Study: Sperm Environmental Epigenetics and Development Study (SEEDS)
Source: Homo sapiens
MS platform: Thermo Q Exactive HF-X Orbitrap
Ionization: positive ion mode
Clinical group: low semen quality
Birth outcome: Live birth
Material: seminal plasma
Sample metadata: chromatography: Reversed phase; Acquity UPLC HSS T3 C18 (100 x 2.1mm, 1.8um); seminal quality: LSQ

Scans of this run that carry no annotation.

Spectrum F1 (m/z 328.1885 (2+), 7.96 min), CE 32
mass/charge rel_int
65.0766 41
98.9840 100
156.0778 59
163.4208 45
324.9609 46

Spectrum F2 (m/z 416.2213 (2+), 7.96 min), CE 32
mass/charge rel_int
70.0653 17
72.0809 70
84.0443 16
86.0963 14
102.0552 11
112.0868 16
115.0869 13
118.0863 65
130.0655 29
132.0810 11
144.0813 5
159.0917 100
160.0959 6
170.0587 7
187.0865 19
213.0868 4
241.0823 6
287.1403 15
304.1653 6
334.6785 43
335.1803 12
343.6849 10
348.6779 14
369.1892 6
397.1822 33
398.1868 6
482.2746 17
483.2712 4
510.2671 31
511.2688 4
528.2679 8
573.3475 4
668.3499 6
696.3492 20
697.3478 6
714.3550 7

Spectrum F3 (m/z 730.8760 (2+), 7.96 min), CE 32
mass/charge rel_int
101.0709 21
102.0552 20
110.0714 100
119.0812 29
120.0809 64
129.0669 11
129.1022 96
136.0756 86
137.0798 10
185.1669 16
195.0813 20
201.1239 51
212.1029 10
226.1196 15
229.1171 15
230.1147 24
235.1454 10
245.0758 30
249.1002 10
266.1235 10
358.1649 13
388.1842 11
460.2853 46
694.3560 16
694.8549 11
721.9062 21
722.4010 15
726.6214 11
743.8900 10
800.4386 10
800.9234 10
801.4246 13
857.4713 13
902.4559 10
980.0079 31
980.5133 18

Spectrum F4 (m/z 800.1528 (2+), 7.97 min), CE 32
mass/charge rel_int
110.0715 100
111.0742 7
120.0809 36
129.1023 48
136.0755 37
181.0613 7
185.1644 17
195.0850 15
201.1244 9
209.0926 6
213.1600 10
217.0833 9
221.1028 9
226.1183 13
229.1182 7
230.1114 8
243.1389 8
245.0759 13
248.1135 7
249.0988 14
251.1504 8
266.1246 11
358.1663 7
613.3089 7
620.7985 9
694.8511 8
742.3597 8
752.3577 7
791.3648 9
791.9109 9
792.4146 7
795.3765 7
796.1237 16
802.3878 7
979.4966 7
1037.0129 7

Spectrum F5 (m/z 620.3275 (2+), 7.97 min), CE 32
mass/charge rel_int
86.0965 81
93.0447 5
101.0708 10
102.0547 13
110.0715 100
119.0827 6
120.0809 51
129.0673 5
129.1023 41
136.0754 36
156.0776 6
181.0616 5
185.1658 8
195.0851 20
201.1250 8
209.0938 5
226.1172 6
227.0681 6
245.0787 5
345.1420 5
379.2061 6
460.2780 5
461.2797 12
517.2487 5
575.2695 5
608.7694 8
609.2860 9
613.3072 5
673.3069 9
673.8009 7
714.3274 7
714.8212 5
763.8540 9
764.3429 6
795.4012 5
820.3897 8

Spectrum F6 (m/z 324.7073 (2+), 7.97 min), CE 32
mass/charge rel_int
60.0561 7
63.1252 5
70.0654 15
110.0717 23
112.0875 18
133.5885 8
147.5875 17
153.1976 5
155.3158 5
156.0778 16
156.5916 6
175.1202 12
187.1130 6
202.8713 9
218.8676 7
219.8721 8
220.8826 7
225.0462 6
292.7007 18
294.1714 7
296.9557 6
301.7079 10
306.6974 65
307.1981 19
308.9789 7
315.7030 100
316.2054 25
324.7076 51
352.7659 8
600.6548 6

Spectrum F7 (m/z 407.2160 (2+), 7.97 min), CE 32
mass/charge rel_int
70.0655 16
70.8589 11
72.0808 100
84.0442 16
86.0963 21
112.0864 15
115.0850 15
118.0866 76
130.0638 28
159.0912 90
187.0867 18
267.6662 12
273.0710 12
287.1364 16
302.8004 22
334.6800 63
348.6842 14
349.1724 14
361.4025 13
389.1868 21
397.1815 52
439.3173 13
482.2678 23
510.2639 39
696.3494 23

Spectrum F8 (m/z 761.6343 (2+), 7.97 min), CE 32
mass/charge rel_int
110.0714 100
120.0809 43
129.1021 35
136.0747 23
161.0912 5
167.0906 5
181.0612 5
185.1654 6
195.0865 22
201.1237 8
209.0921 6
226.1211 6
229.1183 5
230.1135 7
245.0716 9
249.0996 10
266.1230 7
340.3524 5
379.2035 12
389.1861 5
469.2101 5
507.2266 9
608.7824 6
609.2871 5
673.2920 6
724.3737 5
730.3291 5
735.8575 8
736.3676 8
752.6137 8
756.6148 7
757.1263 21
757.6409 7
761.6381 14
785.3794 6
793.3882 7

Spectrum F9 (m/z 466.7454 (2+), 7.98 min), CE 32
mass/charge rel_int
84.0798 31
86.0965 100
110.0709 62
129.1002 36
154.1388 31
266.1534 33
302.7751 46
450.1054 78

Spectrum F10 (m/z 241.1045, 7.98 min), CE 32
mass/charge rel_int
105.0336 37
106.0364 2
183.9126 6
194.9734 2
201.9241 2
208.9885 6
212.9839 4
226.9943 8
227.9404 2
229.0018 4
241.1043 100

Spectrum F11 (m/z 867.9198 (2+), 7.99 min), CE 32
mass/charge rel_int
120.0808 20
129.1025 7
130.0506 2
136.0755 5
176.1074 10
221.1305 6
227.0661 2
231.1129 5
244.0899 3
249.1263 3
261.1154 3
283.1005 4
332.1631 2
525.2348 2
615.2357 3
642.3532 3
688.2999 6
743.8619 4
744.3171 2
753.4281 3
771.4018 3
786.3552 3
787.3791 4
794.8905 4
795.3878 3
850.4199 2
858.9142 2
859.4026 10
859.9019 6
867.9146 100
882.4639 3
900.4637 4
1013.5405 3
1142.5837 2
1257.6351 4
1258.5994 3

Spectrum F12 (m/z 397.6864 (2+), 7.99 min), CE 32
mass/charge rel_int
58.1300 44
67.7505 39
86.0963 100
89.6510 40
148.2901 39
185.7889 46
302.7922 88
379.1546 47
